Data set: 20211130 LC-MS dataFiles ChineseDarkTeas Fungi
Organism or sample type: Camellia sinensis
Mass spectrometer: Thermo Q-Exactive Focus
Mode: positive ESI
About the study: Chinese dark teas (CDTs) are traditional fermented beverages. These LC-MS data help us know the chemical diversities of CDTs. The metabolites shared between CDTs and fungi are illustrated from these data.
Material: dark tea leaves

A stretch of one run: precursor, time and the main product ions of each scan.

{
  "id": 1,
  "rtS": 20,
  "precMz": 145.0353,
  "masses": [55.0546, 58.0655, 60.9868, 72.0811, 78.9972, 80.9927, 97.0078, 99.0035, 100.1123, 104.0087, 121.9661, 122.0194],
  "heights": [1.31, 1.03, 3.05, 1.69, 6.71, 2.69, 15.39, 7.01, 16.24, 5.18, 2.11, 100.00]
}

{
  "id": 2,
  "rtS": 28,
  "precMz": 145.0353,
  "masses": [55.0547, 60.9869, 72.0809, 78.9973, 80.9926, 97.0078, 99.0034, 100.1123, 104.0086, 121.9663, 122.0194, 140.0301],
  "heights": [1.44, 3.56, 1.79, 6.84, 2.89, 15.08, 6.76, 16.28, 4.50, 1.28, 100.00, 1.22]
}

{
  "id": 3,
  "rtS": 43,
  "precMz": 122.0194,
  "masses": [60.9868, 62.9826, 78.9972, 80.9927, 97.0078, 99.0034, 104.0087, 120.0239, 122.0194],
  "heights": [4.23, 0.51, 10.44, 3.49, 25.71, 12.89, 4.77, 0.51, 100.00]
}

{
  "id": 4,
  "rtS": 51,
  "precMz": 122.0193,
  "masses": [60.9868, 62.9825, 78.9972, 80.9928, 97.0078, 99.0034, 104.0085, 120.0237, 122.0194],
  "heights": [4.68, 0.58, 9.52, 3.48, 25.98, 14.00, 3.61, 0.58, 100.00]
}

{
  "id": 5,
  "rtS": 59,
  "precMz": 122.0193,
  "masses": [60.9869, 78.9972, 80.9927, 97.0078, 99.0034, 104.0085, 122.0194],
  "heights": [4.53, 10.20, 3.64, 26.93, 13.45, 4.45, 100.00]
}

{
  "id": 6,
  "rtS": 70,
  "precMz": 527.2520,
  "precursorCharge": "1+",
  "masses": [65.0635, 94.1295, 119.0327, 128.9780, 137.1578, 145.1882, 191.0771, 259.1296, 359.1632, 527.2520],
  "heights": [2.02, 2.57, 2.13, 2.36, 2.33, 2.37, 50.63, 2.80, 35.99, 100.00]
}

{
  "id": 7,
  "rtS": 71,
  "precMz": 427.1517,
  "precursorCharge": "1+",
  "masses": [53.8973, 55.0177, 184.8062, 191.0768, 286.9977, 290.8111, 305.2536, 359.1647, 427.1531],
  "heights": [1.95, 2.11, 2.20, 100.00, 2.70, 2.40, 2.30, 55.91, 56.69]
}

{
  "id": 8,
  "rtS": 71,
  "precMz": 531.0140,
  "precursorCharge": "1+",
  "masses": [122.9089, 134.0910, 191.0769, 259.0641, 327.0519, 395.0391, 463.0260, 514.5995, 531.0156],
  "heights": [1.12, 1.17, 100.00, 8.87, 99.32, 15.44, 14.82, 1.64, 5.40]
}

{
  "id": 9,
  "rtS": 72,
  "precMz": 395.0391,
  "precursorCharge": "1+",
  "masses": [50.0472, 185.1107, 191.0769, 193.1864, 259.0646, 327.0519],
  "heights": [1.24, 1.43, 100.00, 1.42, 13.46, 59.28]
}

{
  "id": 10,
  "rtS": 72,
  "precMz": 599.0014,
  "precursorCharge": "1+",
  "masses": [137.1459, 169.9944, 191.0770, 259.0648, 327.0513, 363.1770, 381.7213, 463.0229, 531.0135],
  "heights": [3.95, 3.73, 100.00, 5.46, 81.05, 3.69, 4.00, 27.44, 13.78]
}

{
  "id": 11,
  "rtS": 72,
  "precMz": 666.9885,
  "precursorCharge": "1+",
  "masses": [128.8985, 191.0770, 194.0331, 327.0521, 329.0551, 463.0260, 531.0112],
  "heights": [5.64, 100.00, 5.87, 68.70, 6.03, 22.08, 40.09]
}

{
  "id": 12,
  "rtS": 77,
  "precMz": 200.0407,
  "masses": [72.0809, 129.1023, 200.0410],
  "heights": [21.22, 26.46, 100.00]
}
